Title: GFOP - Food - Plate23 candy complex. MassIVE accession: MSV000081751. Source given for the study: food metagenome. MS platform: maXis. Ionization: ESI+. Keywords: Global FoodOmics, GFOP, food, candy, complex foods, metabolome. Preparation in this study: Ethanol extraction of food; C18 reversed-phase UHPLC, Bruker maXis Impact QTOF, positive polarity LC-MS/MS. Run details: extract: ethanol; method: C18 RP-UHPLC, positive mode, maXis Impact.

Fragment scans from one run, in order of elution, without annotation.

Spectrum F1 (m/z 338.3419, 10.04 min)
(121.9645,154); (124.0861,999); (125.0839,146); (144.9815,240); (146.9788,114); (162.9070,111); (166.0973,152); (181.0725,118); (194.1182,120); (195.0876,382); (200.9707,133); (247.1665,175); (284.8141,132); (338.3412,191)

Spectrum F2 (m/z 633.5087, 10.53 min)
(211.1996,29); (355.2853,123); (356.2821,31); (377.2664,122); (378.2701,32); (383.3108,135); (384.3181,43); (405.3031,37); (523.4670,120); (524.4741,49); (545.4527,46); (546.4641,36); (633.5073,999)

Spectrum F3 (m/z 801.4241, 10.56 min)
(184.0740,46); (195.0016,70); (195.0835,36); (355.2868,74); (377.2674,52); (383.3153,62); (405.3020,37); (523.4714,51); (633.5063,999); (634.5079,399); (635.5062,57); (659.5922,229); (660.6033,138); (745.4885,45)

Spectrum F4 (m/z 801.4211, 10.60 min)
(184.0711,63); (195.0867,41); (377.2628,33); (383.3151,37); (523.4742,63); (633.5074,999); (634.5102,360); (635.5145,81); (659.5983,166); (660.6025,82)

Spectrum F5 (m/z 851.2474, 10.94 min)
(223.0634,271); (285.0089,172); (297.0806,136); (299.0617,360); (355.0705,999); (356.0708,370); (357.0671,208); (359.0280,378); (360.0310,127); (371.1006,409); (372.1032,160); (429.0892,230); (445.1204,136); (685.5385,181)

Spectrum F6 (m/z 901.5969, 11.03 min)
(229.1438,57); (417.2474,38); (645.5383,48); (901.5955,999)

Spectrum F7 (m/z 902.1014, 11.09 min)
(203.1305,47); (417.2389,41); (645.5438,69); (649.4130,43); (902.1002,999)

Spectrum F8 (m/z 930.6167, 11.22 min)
(87.0438,43); (417.2520,32); (475.2900,43); (591.3710,45); (649.4116,30); (707.4493,26); (882.5839,25); (928.1451,28); (930.6165,999)

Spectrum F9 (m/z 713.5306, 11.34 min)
(90.9753,42); (645.5428,999); (646.5468,451); (647.5450,102); (711.5614,94)

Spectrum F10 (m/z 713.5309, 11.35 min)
(645.5438,999); (646.5497,438); (647.5462,108); (711.4305,51); (711.5602,82)

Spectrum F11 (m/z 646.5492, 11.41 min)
(341.3049,224); (369.2995,313); (539.3623,188); (632.0828,244); (632.4245,339); (646.5471,999)

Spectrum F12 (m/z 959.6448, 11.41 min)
(766.5064,33); (959.6409,999)

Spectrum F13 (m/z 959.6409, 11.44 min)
(533.3253,30); (649.4152,31); (707.4445,45); (957.1492,32); (959.6371,999)

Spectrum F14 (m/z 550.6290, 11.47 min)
(549.3449,46); (550.6295,999)

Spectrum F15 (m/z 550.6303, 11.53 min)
(298.3471,34); (550.6279,999)

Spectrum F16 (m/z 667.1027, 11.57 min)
(651.7733,98); (667.1041,999)

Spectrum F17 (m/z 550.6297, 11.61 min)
(90.9740,42); (550.6289,999)

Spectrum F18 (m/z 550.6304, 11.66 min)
(298.3468,36); (550.6272,999)

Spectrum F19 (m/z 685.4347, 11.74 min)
(683.4422,39); (685.4340,999)

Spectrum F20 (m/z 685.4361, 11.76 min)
(685.2573,6); (685.4371,999)

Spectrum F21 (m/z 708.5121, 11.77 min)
(439.2008,118); (495.2653,702); (496.2693,192); (497.2747,73); (551.3290,999); (552.3337,257); (607.3939,832); (608.3980,433); (609.4030,76); (663.4550,853); (664.4569,296); (665.4607,125); (705.8033,70); (706.1455,92)

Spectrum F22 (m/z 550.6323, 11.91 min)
(298.3477,35); (550.6312,999)

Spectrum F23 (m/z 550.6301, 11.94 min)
(464.4590,43); (550.6284,999)

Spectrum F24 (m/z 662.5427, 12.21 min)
(383.3146,227); (405.3010,82); (411.3474,155); (433.3237,101); (434.3491,62); (439.3778,65); (523.4771,198); (524.4737,70); (545.4577,107); (662.5406,999)

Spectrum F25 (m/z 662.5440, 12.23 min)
(383.3177,226); (384.3213,126); (405.3000,191); (406.2995,105); (411.3496,242); (433.3223,131); (523.4711,394); (524.4714,140); (545.4353,96); (546.4518,127); (662.5449,999)

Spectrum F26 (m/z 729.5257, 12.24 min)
(383.3199,52); (405.3008,60); (661.5385,999); (662.5416,484); (663.5548,81); (685.4384,458); (686.4413,235); (687.4322,76); (725.8093,84); (726.1487,63); (726.4840,54); (727.4603,100); (727.9597,53)

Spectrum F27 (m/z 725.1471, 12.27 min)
(383.3282,52); (452.2929,53); (623.5040,43); (624.5048,43); (625.5160,49); (661.5330,477); (662.5423,116); (685.4362,337); (686.4365,141); (725.1494,999)

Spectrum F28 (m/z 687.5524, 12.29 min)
(383.3209,85); (405.2987,48); (409.3328,43); (437.3690,92); (549.5015,49); (605.4764,73); (606.4792,46); (685.4347,600); (687.5573,999)

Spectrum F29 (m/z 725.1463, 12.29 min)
(475.2875,41); (649.4159,39); (661.5414,290); (662.5430,64); (685.4366,300); (686.4315,196); (709.7952,37); (710.1573,54); (725.1470,999)

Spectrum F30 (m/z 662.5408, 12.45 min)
(71.0503,32); (239.2355,35); (355.2845,60); (383.3162,366); (384.3263,78); (405.2969,193); (406.2967,33); (411.3412,32); (551.5055,182); (552.5080,72); (573.4851,117); (574.4886,36); (575.4869,32); (662.5431,999)

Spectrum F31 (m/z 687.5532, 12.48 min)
(383.3166,87); (384.3172,24); (405.3009,63); (406.3028,21); (409.3328,54); (410.3314,46); (431.3134,62); (577.5209,116); (578.5267,27); (599.5090,44); (600.5046,23); (685.4344,226); (687.5543,999)

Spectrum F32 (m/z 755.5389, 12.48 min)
(383.3193,71); (405.2888,47); (577.5206,81); (599.5030,50); (687.5534,999); (688.5546,524); (689.5576,142); (690.5615,43)

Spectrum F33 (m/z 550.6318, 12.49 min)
(298.3433,55); (550.6287,999)

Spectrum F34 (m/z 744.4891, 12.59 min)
(661.5319,55); (687.5598,129); (729.1649,76); (729.4889,79); (744.4938,999)

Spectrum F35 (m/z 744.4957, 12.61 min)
(80.9492,61); (461.2013,55); (539.3444,58); (687.5531,72); (729.1592,59); (741.4568,54); (744.4938,999)
